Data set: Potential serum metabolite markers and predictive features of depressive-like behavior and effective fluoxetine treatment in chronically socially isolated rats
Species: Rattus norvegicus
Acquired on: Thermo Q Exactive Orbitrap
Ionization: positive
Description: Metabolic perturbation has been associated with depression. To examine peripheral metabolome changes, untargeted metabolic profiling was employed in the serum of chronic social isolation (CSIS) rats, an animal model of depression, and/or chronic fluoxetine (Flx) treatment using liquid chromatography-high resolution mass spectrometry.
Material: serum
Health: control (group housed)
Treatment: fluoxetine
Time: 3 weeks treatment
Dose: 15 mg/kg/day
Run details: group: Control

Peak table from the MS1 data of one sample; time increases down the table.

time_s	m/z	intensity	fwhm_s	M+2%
301	291.0484	1.5e5	20	-
301	340.2505	1.2e5	13	-
301	129.0180	1.1e5	17	-
301	180.1017	9.0e4	30	-
301	301.1385	8.1e4	20	-
301	585.2696	7.8e4	17	-
301	199.0210	7.8e4	20	-
301	141.0180	5.9e4	17	-
301	521.2244	5.3e4	17	-
301	95.0126	4.5e4	13	-
301	250.0375	4.2e4	17	-
301	564.0632	4.2e4	10	-
301	113.0232	4.0e4	17	-
301	458.2007	3.9e4	17	-
301	136.1119	3.7e4	53	-
301	274.0220	3.4e4	17	-
301	208.0966	3.3e4	53	-
301	110.0599	3.0e4	110	-
301	97.0759	2.9e4	56	-
301	140.0704	2.7e4	36	-
301	79.9897	2.5e4	33	-
301	142.0860	2.3e4	47	-
301	149.1072	2.3e4	33	-
301	572.3412	2.2e4	23	-
301	308.1693	2.2e4	30	-
301	124.0877	2.2e4	53	-
301	296.0038	2.0e4	20	-
301	202.1434	1.9e4	33	-
301	111.0075	1.8e4	20	-
301	175.1309	1.8e4	73	-
304	204.1380	4.6e5	13	-
304	156.1381	1.1e5	17	-
304	569.1397	9.9e4	13	-
304	173.0958	9.2e4	13	-
304	180.1379	7.9e4	53	-
304	347.0663	7.1e4	23	-
304	265.1096	5.7e4	13	-
304	574.0954	4.7e4	13	-
307	134.0962	1.0e6	13	-
307	484.2045	9.8e5	17	-
307	620.2022	1.3e5	17	-
307	74.0300	4.2e4	13	-
307	450.3779	2.3e4	23	-
311	542.2464	2.8e5	17	-
311	214.1798	2.3e5	13	-
311	269.0739	7.5e4	17	-
311	345.2527	5.7e4	13	-
311	189.0797	3.0e4	63	-
311	359.2324	2.3e4	17	-
311	233.0506	2.1e4	20	-
314	211.0686	1.3e6	17	-
314	229.1180	1.1e6	17	-
314	171.0762	4.3e5	17	-
314	172.0602	3.6e5	17	-
314	84.0442	2.6e5	40	-
314	137.1072	2.4e5	27	-
314	129.0657	2.4e5	17	-
314	294.1694	2.0e5	17	-
314	267.0970	1.7e5	13	-
314	187.1075	1.4e5	17	-
314	247.0920	1.3e5	13	-
314	120.0443	1.2e5	20	-
314	560.4300	7.8e4	27	-
314	241.1176	7.6e4	40	-
314	227.0425	5.7e4	17	-
314	186.1486	5.6e4	17	-
314	147.0762	5.6e4	17	-
314	115.0501	5.3e4	20	-
314	190.1071	4.7e4	20	-
314	148.1119	4.6e4	17	-
314	350.2892	4.3e4	13	-
314	131.0160	4.3e4	33	-
314	169.0969	3.9e4	17	-
314	143.0814	3.1e4	13	-
314	182.0810	3.1e4	30	-
314	234.1443	2.8e4	23	-
314	124.0999	2.6e4	133	-
314	190.0837	2.4e4	17	-
314	220.1000	2.2e4	17	-
314	496.1806	2.0e4	17	-
314	208.0714	1.9e4	17	-
317	148.0424	1.5e6	73	-
317	377.1448	1.3e6	20	2
317	247.1284	6.6e5	17	-
317	152.0495	4.8e5	73	-
317	124.1120	3.4e5	20	-
317	253.1178	3.0e5	23	-
317	269.1103	2.8e5	17	-
317	206.0843	1.7e5	40	-
317	271.1284	1.3e5	23	-
317	138.0912	1.1e5	50	-
317	399.1268	9.7e4	17	-
317	83.0686	8.2e4	17	-
317	292.1904	7.5e4	17	-
317	210.0913	5.7e4	30	-
317	192.0322	4.9e4	33	-
317	575.3714	4.3e4	23	-
317	395.1442	4.3e4	30	-
317	170.0810	3.7e4	23	-
317	188.1280	3.0e4	17	-
